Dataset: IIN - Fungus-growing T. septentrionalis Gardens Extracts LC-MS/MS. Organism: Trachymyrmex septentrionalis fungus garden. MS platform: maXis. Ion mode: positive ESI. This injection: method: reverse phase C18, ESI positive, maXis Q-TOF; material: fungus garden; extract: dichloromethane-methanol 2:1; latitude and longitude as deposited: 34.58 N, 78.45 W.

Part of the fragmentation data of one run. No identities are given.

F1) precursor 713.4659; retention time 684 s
103.0576 = 141; 120.9604 = 76; 156.0995 = 115; 190.8987 = 47; 219.1720 = 95; 243.2139 = 88; 271.1129 = 164; 287.2083 = 57; 291.9416 = 52; 317.2010 = 77; 372.9925 = 66; 398.3928 = 60; 418.9771 = 72; 437.2177 = 103; 446.8957 = 74; 453.0206 = 71; 461.1978 = 133; 461.2395 = 92; 475.1758 = 44; 489.0368 = 59; 493.2538 = 81; 501.2157 = 39; 527.2964 = 56; 567.0068 = 49; 602.0114 = 68; 613.3495 = 55; 625.0226 = 61; 645.5155 = 37; 653.0216 = 81; 656.4898 = 58; 659.0058 = 57; 697.4739 = 52; 698.5365 = 45; 710.1231 = 48; 711.4630 = 137; 713.4653 = 1000

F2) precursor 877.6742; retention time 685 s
150.1270 = 32; 161.1312 = 29; 200.9522 = 23; 200.9769 = 26; 231.2181 = 23; 250.9702 = 32; 255.0662 = 21; 258.0706 = 20; 268.0841 = 12; 286.9853 = 14; 305.0830 = 24; 310.2773 = 29; 393.8655 = 19; 519.4854 = 16; 622.2999 = 15; 631.5222 = 12; 637.6927 = 14; 649.3293 = 26; 684.9189 = 11; 708.9636 = 16; 725.5880 = 17; 726.1409 = 24; 729.0632 = 24; 740.4371 = 16; 744.4946 = 12; 767.5128 = 13; 799.0001 = 18; 813.0912 = 19; 819.3812 = 13; 826.3212 = 17; 841.1170 = 12; 874.6979 = 32; 874.9319 = 29; 875.6532 = 16; 876.1558 = 16; 877.6674 = 1000

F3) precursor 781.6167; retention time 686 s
162.9747 = 76; 164.0285 = 62; 184.0712 = 157; 223.0622 = 46; 226.9495 = 93; 328.1126 = 86; 335.0173 = 37; 401.0215 = 64; 408.9407 = 36; 507.0765 = 40; 511.1806 = 46; 576.5314 = 77; 580.0026 = 47; 597.5031 = 95; 604.9930 = 34; 617.5307 = 57; 622.9706 = 56; 633.4348 = 34; 642.4146 = 31; 647.1079 = 46; 655.4781 = 40; 667.0865 = 95; 678.9673 = 46; 699.4352 = 30; 712.5165 = 46; 714.4461 = 61; 739.4072 = 129; 741.0365 = 45; 747.2985 = 51; 761.4677 = 43; 777.6217 = 58; 778.5224 = 62; 779.5400 = 26; 779.6694 = 70; 781.6141 = 1000

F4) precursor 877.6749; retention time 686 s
118.9582 = 20; 146.9850 = 24; 199.0061 = 17; 204.9882 = 28; 217.1024 = 31; 286.9986 = 41; 310.2985 = 12; 428.4637 = 16; 464.2433 = 27; 491.0751 = 16; 513.3091 = 37; 532.3555 = 31; 588.4158 = 24; 597.1956 = 17; 616.5460 = 17; 657.5124 = 13; 689.4660 = 21; 706.4653 = 18; 720.3362 = 20; 732.3405 = 17; 739.4014 = 13; 739.4460 = 29; 739.5624 = 17; 741.0345 = 19; 765.9252 = 27; 794.5582 = 13; 817.7270 = 28; 827.3174 = 12; 831.6069 = 13; 832.6127 = 15; 836.9891 = 29; 850.3658 = 13; 856.9783 = 27; 873.7624 = 15; 875.6981 = 11; 877.6738 = 1000

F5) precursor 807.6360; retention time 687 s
158.9629 = 101; 242.0143 = 92; 396.3485 = 84; 427.9877 = 56; 436.2474 = 73; 451.2825 = 68; 459.0257 = 103; 459.1515 = 90; 483.2920 = 60; 536.3629 = 72; 574.0309 = 77; 589.5375 = 48; 597.4893 = 94; 599.4840 = 64; 602.9127 = 88; 627.5253 = 69; 667.5820 = 39; 669.6265 = 53; 696.9819 = 77; 717.4383 = 82; 729.9816 = 101; 737.0073 = 96; 737.4512 = 73; 738.4825 = 57; 739.3117 = 126; 749.5231 = 98; 749.6876 = 87; 764.3757 = 82; 768.9903 = 50; 804.3372 = 82; 805.5310 = 60; 807.6269 = 1000

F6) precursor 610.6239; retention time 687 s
115.9729 = 111; 117.9573 = 160; 226.0524 = 116; 263.9846 = 70; 281.2536 = 132; 281.2925 = 221; 282.2816 = 702; 299.3050 = 540; 300.3105 = 123; 309.3364 = 109; 310.3128 = 1000; 311.2546 = 114; 311.3218 = 185; 322.2941 = 94; 322.9661 = 71; 327.3311 = 597; 350.2725 = 89; 380.3912 = 118; 395.0648 = 121; 441.2755 = 57; 443.0126 = 103; 473.3527 = 107; 493.3180 = 86; 522.9409 = 182; 565.5574 = 70; 566.0108 = 98; 570.4462 = 118; 607.2614 = 130; 608.3854 = 86; 608.7448 = 178; 609.0818 = 291

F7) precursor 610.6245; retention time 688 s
115.9679 = 56; 158.9707 = 74; 217.1031 = 85; 281.2950 = 96; 282.2779 = 775; 283.2820 = 148; 283.9479 = 37; 294.9606 = 54; 295.1482 = 64; 299.3109 = 362; 300.9656 = 28; 309.3260 = 181; 310.2417 = 76; 310.3090 = 1000; 311.3099 = 164; 319.0551 = 80; 327.3042 = 33; 327.3423 = 219; 327.8436 = 29; 366.9954 = 59; 414.8823 = 64; 449.2249 = 49; 478.0781 = 48; 485.3666 = 76; 518.4222 = 75; 548.5551 = 86; 565.5822 = 215; 570.0048 = 35; 571.0344 = 77; 609.0817 = 100; 610.6278 = 55

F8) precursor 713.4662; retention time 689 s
109.0949 = 55; 121.0993 = 61; 150.0980 = 67; 180.1778 = 45; 205.1648 = 59; 206.0083 = 40; 216.9229 = 47; 220.1781 = 48; 235.1718 = 28; 245.0935 = 47; 247.0962 = 70; 251.1170 = 59; 267.1361 = 49; 419.1282 = 38; 421.1223 = 50; 438.3208 = 53; 455.2802 = 54; 461.1525 = 46; 461.2108 = 45; 473.0193 = 70; 500.8386 = 65; 563.3168 = 40; 566.3585 = 34; 573.4110 = 47; 587.5621 = 57; 588.5223 = 58; 591.5094 = 46; 628.3557 = 40; 641.3763 = 36; 647.6321 = 59; 692.2701 = 35; 694.4833 = 39; 700.3768 = 50; 710.7568 = 30; 711.4651 = 39; 713.4685 = 1000

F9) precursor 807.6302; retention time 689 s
141.0228 = 19; 146.9809 = 35; 147.9858 = 29; 167.0624 = 29; 190.9282 = 35; 197.9744 = 20; 210.0996 = 30; 234.9805 = 21; 293.0825 = 34; 309.1422 = 26; 355.0656 = 23; 408.0807 = 28; 422.9752 = 24; 462.9291 = 37; 502.3238 = 43; 508.3962 = 21; 534.2584 = 22; 547.4666 = 31; 587.5353 = 56; 588.5176 = 22; 588.5565 = 24; 601.5472 = 31; 621.4736 = 26; 622.5141 = 33; 657.9276 = 28; 693.4758 = 22; 736.3322 = 37; 737.5070 = 20; 743.0192 = 33; 782.8642 = 33; 798.9691 = 21; 804.5778 = 26; 805.5391 = 44; 805.5990 = 29; 805.6902 = 20; 807.6344 = 1000

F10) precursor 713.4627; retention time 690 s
115.9662 = 47; 163.1145 = 53; 286.1106 = 37; 316.9935 = 32; 317.1353 = 36; 357.2447 = 56; 361.0485 = 33; 391.1860 = 41; 395.0102 = 33; 455.0568 = 32; 461.2024 = 69; 472.2682 = 36; 507.9225 = 46; 507.9966 = 50; 544.1571 = 37; 580.9633 = 27; 608.3853 = 30; 608.9570 = 34; 616.5388 = 30; 707.9758 = 30; 710.4549 = 69; 711.4106 = 23; 711.4567 = 156; 713.4723 = 1000

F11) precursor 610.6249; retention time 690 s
171.0598 = 64; 199.0969 = 55; 238.9002 = 91; 281.2940 = 132; 282.2490 = 72; 282.2780 = 1000; 283.2670 = 98; 284.2873 = 50; 285.9344 = 46; 293.0826 = 66; 299.3005 = 297; 300.0823 = 56; 300.3042 = 61; 301.3116 = 55; 309.3263 = 253; 310.3064 = 803; 311.3191 = 137; 327.3015 = 72; 327.3379 = 259; 328.1017 = 49; 328.3386 = 81; 328.3668 = 77; 346.0018 = 82; 371.0002 = 58; 422.1813 = 51; 462.9042 = 44; 543.3438 = 43; 563.2853 = 46; 565.5582 = 80; 565.5956 = 67; 566.5676 = 166; 588.8801 = 64; 607.9545 = 58; 608.5718 = 62; 608.7749 = 73; 609.0644 = 60

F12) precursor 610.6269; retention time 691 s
100.0563 = 39; 163.9639 = 33; 260.9366 = 40; 281.2389 = 27; 281.2643 = 45; 281.2955 = 130; 282.2819 = 726; 282.9624 = 25; 283.2771 = 122; 283.3153 = 30; 285.1604 = 30; 286.9963 = 46; 299.0532 = 40; 299.3058 = 366; 300.3036 = 144; 309.3295 = 168; 310.3085 = 1000; 311.3046 = 30; 311.3367 = 27; 327.3370 = 256; 328.3490 = 93; 329.3479 = 26; 341.0156 = 19; 462.1155 = 38; 547.5576 = 20; 565.2322 = 35; 565.5650 = 229; 608.6146 = 37; 608.7476 = 102

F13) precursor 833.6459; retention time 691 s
105.0673 = 37; 124.0866 = 48; 142.9629 = 41; 148.9525 = 30; 158.9623 = 39; 173.0791 = 27; 191.1796 = 23; 217.0856 = 31; 265.1084 = 34; 266.1304 = 41; 343.9873 = 41; 411.0745 = 58; 420.1666 = 39; 453.3071 = 31; 487.7854 = 50; 493.2310 = 33; 560.9903 = 57; 587.5754 = 27; 608.2256 = 44; 627.0114 = 35; 637.4119 = 42; 650.0762 = 20; 661.4582 = 55; 678.4489 = 28; 682.5389 = 44; 732.4305 = 44; 746.7000 = 37; 767.4606 = 17; 771.6671 = 48; 791.0011 = 24; 792.9908 = 44; 793.4163 = 74; 832.0569 = 17; 833.6429 = 1000

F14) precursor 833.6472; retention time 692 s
120.9582 = 23; 156.0663 = 22; 158.9608 = 27; 167.9938 = 27; 226.9515 = 17; 275.0381 = 17; 279.1137 = 13; 291.0519 = 11; 354.1085 = 11; 362.9241 = 24; 410.0903 = 14; 423.1240 = 9; 514.9918 = 27; 554.9979 = 10; 574.9840 = 11; 576.1000 = 19; 578.4019 = 13; 587.5493 = 31; 598.1030 = 15; 599.3854 = 20; 605.4689 = 12; 631.5081 = 11; 632.9789 = 22; 683.0453 = 9; 695.6226 = 20; 731.5902 = 15; 733.0895 = 10; 763.4013 = 14; 767.5043 = 17; 794.4199 = 13; 801.6210 = 10; 808.5959 = 17; 821.7594 = 13; 829.7165 = 11; 831.4913 = 11; 833.6490 = 1000

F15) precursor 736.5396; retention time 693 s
162.9750 = 457; 170.9628 = 390; 229.1550 = 233; 232.1449 = 400; 251.0447 = 471; 275.1935 = 310; 283.1445 = 233; 365.1417 = 281; 402.2578 = 186; 434.0092 = 248; 439.2210 = 514; 464.9518 = 338; 492.0065 = 248; 520.8297 = 300; 531.1802 = 295; 565.3608 = 233; 567.3676 = 233; 575.5015 = 414; 575.5394 = 414; 576.5182 = 181; 579.3239 = 248; 580.3585 = 319; 581.3686 = 229; 587.5521 = 314; 592.1063 = 291; 603.5458 = 243; 620.4912 = 376; 623.9372 = 229; 639.5322 = 338; 664.6066 = 181; 689.4223 = 205; 691.4995 = 724; 692.4944 = 1000; 694.5059 = 205; 730.7245 = 229; 734.4750 = 262

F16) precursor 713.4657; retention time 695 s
107.0877 = 21; 121.1033 = 22; 122.1057 = 28; 124.9370 = 30; 135.1160 = 14; 149.1255 = 20; 161.1395 = 20; 171.1180 = 21; 174.1515 = 21; 174.9693 = 16; 177.1689 = 17; 187.0312 = 11; 187.0762 = 60; 197.0988 = 13; 203.1086 = 11; 203.1781 = 12; 223.1471 = 19; 225.0843 = 18; 226.9534 = 13; 288.1468 = 11; 292.1360 = 14; 308.1747 = 20; 359.2092 = 28; 362.2259 = 13; 410.0027 = 12; 461.1882 = 27; 595.5255 = 13; 612.5264 = 13; 613.5096 = 13; 627.3696 = 13; 662.0093 = 18; 710.1656 = 14; 710.3391 = 14; 711.4539 = 18; 711.6440 = 14; 713.4666 = 1000

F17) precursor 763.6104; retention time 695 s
132.9852 = 68; 216.1784 = 78; 226.9521 = 85; 227.1633 = 49; 239.2404 = 58; 323.0387 = 49; 337.2678 = 48; 450.3016 = 58; 471.0270 = 51; 475.3497 = 90; 559.4764 = 80; 565.3674 = 65; 574.0200 = 46; 574.9191 = 76; 583.6356 = 34; 588.4456 = 38; 625.0374 = 55; 632.1012 = 84; 649.3744 = 37; 650.5145 = 32; 694.5157 = 38; 697.3353 = 49; 697.4093 = 82; 707.2195 = 53; 710.9904 = 34; 722.9683 = 54; 749.4046 = 48; 759.1356 = 41; 760.6103 = 46; 761.4973 = 49; 761.5964 = 69; 761.6754 = 49; 763.6049 = 1000

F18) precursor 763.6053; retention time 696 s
163.0019 = 139; 167.9925 = 44; 184.0695 = 51; 192.9912 = 101; 214.0149 = 43; 268.9660 = 68; 283.0706 = 94; 311.0049 = 90; 351.2297 = 65; 353.9697 = 65; 397.4334 = 59; 427.2755 = 64; 436.0186 = 46; 479.2573 = 66; 493.2516 = 45; 507.2475 = 47; 523.2469 = 69; 545.4825 = 62; 549.0107 = 43; 556.3084 = 59; 579.3486 = 66; 588.5519 = 67; 592.9952 = 43; 595.3212 = 44; 596.0472 = 44; 600.4039 = 46; 604.5246 = 85; 605.9876 = 52; 651.0229 = 44; 691.4722 = 59; 719.7330 = 50; 724.9861 = 53; 725.4772 = 43; 761.4500 = 52; 761.6004 = 61; 763.6048 = 1000

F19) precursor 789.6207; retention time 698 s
117.9580 = 54; 146.9815 = 64; 158.9649 = 102; 169.1342 = 42; 172.0373 = 52; 184.0791 = 89; 198.9731 = 45; 226.9504 = 77; 227.9495 = 48; 293.2209 = 72; 305.0733 = 75; 306.8423 = 63; 405.2448 = 22; 449.3314 = 69; 472.9287 = 40; 493.0125 = 56; 526.4444 = 46; 582.9976 = 43; 583.0307 = 88; 587.5497 = 24; 605.3890 = 42; 639.4529 = 77; 654.9750 = 28; 675.0125 = 55; 682.6634 = 47; 697.2457 = 32; 722.6242 = 31; 723.6326 = 44; 739.6780 = 39; 740.4146 = 69; 742.1140 = 43; 747.4877 = 59; 786.4974 = 59; 786.5693 = 62; 787.6547 = 56; 789.6204 = 1000

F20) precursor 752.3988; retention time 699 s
129.9880 = 60; 134.0206 = 35; 147.1735 = 42; 162.9750 = 73; 173.0795 = 34; 174.9549 = 35; 198.9727 = 30; 216.0762 = 31; 242.9569 = 39; 252.1951 = 37; 296.1784 = 30; 338.2831 = 31; 339.3097 = 44; 343.1270 = 44; 424.3059 = 30; 566.3519 = 36; 580.3769 = 35; 616.9987 = 33; 632.4262 = 38; 644.0578 = 32; 653.2874 = 34; 692.4723 = 33; 695.3370 = 37; 704.4790 = 41; 708.7047 = 32; 709.3772 = 1000; 710.3832 = 508; 711.2866 = 62; 711.3806 = 632; 712.3911 = 165; 713.4612 = 439; 713.5264 = 64; 714.4750 = 258; 715.0264 = 53; 749.2522 = 57; 750.6044 = 44

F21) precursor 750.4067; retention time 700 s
579.3629 = 12; 691.4860 = 18; 693.3607 = 37; 694.3503 = 14; 695.3526 = 10; 709.2141 = 12; 709.3798 = 1000; 709.5181 = 14; 709.6034 = 10; 710.1708 = 10; 710.3842 = 471; 710.5071 = 11; 711.2521 = 17; 711.3079 = 26; 711.3819 = 502; 712.3175 = 14; 712.3867 = 142; 713.3857 = 37; 713.4708 = 64

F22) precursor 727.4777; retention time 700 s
134.1032 = 107; 161.0144 = 91; 167.9945 = 73; 170.9616 = 53; 195.0391 = 116; 197.0326 = 98; 227.0340 = 92; 230.1908 = 108; 260.7359 = 61; 261.3280 = 58; 279.0828 = 95; 347.1105 = 86; 402.3797 = 74; 415.0049 = 111; 424.9535 = 103; 425.0373 = 55; 446.8416 = 87; 519.9711 = 63; 522.9878 = 108; 616.9929 = 53; 619.9919 = 88; 650.5970 = 62; 656.9957 = 62; 659.2620 = 81; 661.5256 = 62; 685.4160 = 55; 685.4349 = 87; 686.0024 = 53; 689.3368 = 69; 724.8515 = 165; 725.2107 = 91; 725.4551 = 334; 725.5125 = 86; 725.5620 = 57; 725.7986 = 127; 727.4792 = 1000

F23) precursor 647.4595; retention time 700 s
163.0018 = 131; 190.1611 = 156; 203.8689 = 228; 225.1019 = 210; 229.0638 = 156; 235.0484 = 143; 268.9467 = 116; 291.1097 = 274; 292.1372 = 170; 348.1837 = 112; 396.9881 = 54; 401.2278 = 112; 404.2485 = 64; 441.2909 = 243; 442.2897 = 181; 443.2812 = 149; 444.1047 = 120; 449.0723 = 178; 461.3054 = 66; 478.2352 = 106; 562.6758 = 83; 588.5568 = 133; 591.0114 = 220; 591.4011 = 149; 603.4750 = 108; 644.5984 = 129; 645.3762 = 120; 647.4592 = 1000

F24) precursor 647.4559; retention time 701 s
183.9960 = 101; 192.0051 = 162; 192.9789 = 133; 200.0156 = 97; 200.9826 = 51; 280.0656 = 162; 294.9633 = 123; 304.9861 = 172; 347.1809 = 380; 348.1865 = 133; 350.6602 = 75; 380.1172 = 109; 396.0250 = 55; 403.3744 = 133; 414.9738 = 113; 481.3900 = 95; 505.2899 = 123; 511.1672 = 238; 525.5060 = 105; 576.0148 = 95; 601.4824 = 156; 645.3321 = 81; 645.4733 = 168; 645.5098 = 83; 645.5873 = 141; 647.4559 = 1000

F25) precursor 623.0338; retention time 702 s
138.0634 = 110; 186.9123 = 103; 204.9788 = 113; 212.9151 = 84; 227.9822 = 258; 245.9396 = 186; 252.9285 = 87; 269.9402 = 85; 290.9176 = 80; 331.9608 = 175; 332.9471 = 78; 351.9556 = 99; 355.9340 = 137; 373.9716 = 112; 374.9469 = 80; 387.0062 = 97; 395.9592 = 156; 413.9774 = 127; 415.9562 = 239; 416.9753 = 82; 455.9874 = 296; 456.9841 = 81; 475.9957 = 166; 476.1044 = 100; 477.9459 = 85; 477.9900 = 171; 478.0355 = 97; 539.8926 = 138; 539.9609 = 169; 540.0137 = 828; 541.0036 = 242; 558.0144 = 498; 620.3837 = 97; 620.5916 = 99; 621.4400 = 80; 623.0405 = 1000

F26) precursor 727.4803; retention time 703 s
163.0316 = 53; 164.9300 = 44; 219.1724 = 42; 243.1219 = 34; 253.0482 = 23; 260.0715 = 49; 321.1469 = 35; 337.1728 = 55; 354.9887 = 33; 410.9707 = 20; 463.2200 = 36; 486.9696 = 37; 529.9932 = 25; 557.3601 = 30; 562.5345 = 19; 584.9277 = 37; 589.0349 = 58; 593.3012 = 36; 598.9493 = 30; 601.5344 = 34; 606.8677 = 26; 620.3826 = 29; 645.0281 = 19; 658.0298 = 36; 662.5836 = 23; 685.3397 = 32; 685.4092 = 19; 705.5298 = 44; 718.4590 = 18; 724.0596 = 38; 724.8653 = 60; 725.1548 = 98; 725.3778 = 46; 725.4733 = 152; 725.8356 = 52; 727.4773 = 1000

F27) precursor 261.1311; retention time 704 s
119.0831 = 136; 129.0704 = 105; 161.0759 = 122; 177.1098 = 108; 191.1013 = 46; 192.8808 = 84; 202.8705 = 41; 203.8586 = 84; 233.8936 = 73; 259.1153 = 128; 261.1339 = 1000

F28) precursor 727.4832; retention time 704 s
95.0808 = 29; 142.9346 = 39; 170.9650 = 32; 180.1034 = 44; 195.1763 = 26; 213.9635 = 49; 226.9521 = 39; 303.1609 = 47; 336.9872 = 27; 337.1516 = 41; 376.3783 = 33; 423.1152 = 38; 426.4577 = 21; 442.0330 = 47; 455.0412 = 27; 476.9354 = 22; 510.2878 = 25; 511.1519 = 42; 559.3572 = 29; 591.5070 = 24; 620.3873 = 37; 625.2401 = 30; 657.2065 = 23; 658.4476 = 29; 658.6323 = 39; 685.4448 = 39; 688.3185 = 33; 690.4810 = 35; 704.4532 = 39; 724.8333 = 34; 725.1655 = 123; 725.4839 = 215; 725.6651 = 48; 725.7653 = 41; 725.8366 = 42; 727.4898 = 1000

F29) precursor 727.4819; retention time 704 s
119.9605 = 31; 147.1183 = 22; 148.0921 = 31; 157.0661 = 28; 243.8457 = 17; 295.9663 = 20; 297.1205 = 22; 337.1680 = 34; 359.3195 = 31; 423.1271 = 22; 444.9466 = 14; 447.2788 = 21; 493.0265 = 26; 542.4968 = 13; 555.3593 = 18; 590.5187 = 17; 603.0163 = 13; 604.5377 = 12; 619.4858 = 23; 625.2473 = 29; 640.9551 = 28; 641.4435 = 16; 641.4986 = 12; 642.4006 = 12; 685.4143 = 17; 704.9558 = 17; 710.5939 = 16; 723.6064 = 17; 724.5812 = 17; 724.8346 = 45; 725.1615 = 63; 725.4685 = 87; 725.6413 = 15; 725.6796 = 15; 725.8298 = 31; 727.4774 = 1000

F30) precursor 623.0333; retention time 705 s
122.9909 = 88; 156.8961 = 104; 165.9427 = 117; 204.9895 = 95; 206.9678 = 83; 232.9312 = 159; 243.9395 = 84; 252.9293 = 136; 264.0171 = 98; 269.9370 = 167; 287.0514 = 105; 289.9344 = 115; 290.9245 = 137; 291.9406 = 107; 329.9921 = 128; 331.9581 = 87; 333.9500 = 159; 351.9641 = 85; 393.9736 = 451; 413.9840 = 392; 415.9828 = 245; 456.0486 = 82; 458.0004 = 79; 475.9804 = 197; 476.1127 = 112; 477.9949 = 425; 501.7793 = 118; 540.0057 = 1000; 541.0063 = 378; 558.0244 = 504; 575.3520 = 131; 619.3848 = 104; 620.4001 = 118; 621.0939 = 84; 621.4171 = 115; 623.0417 = 833
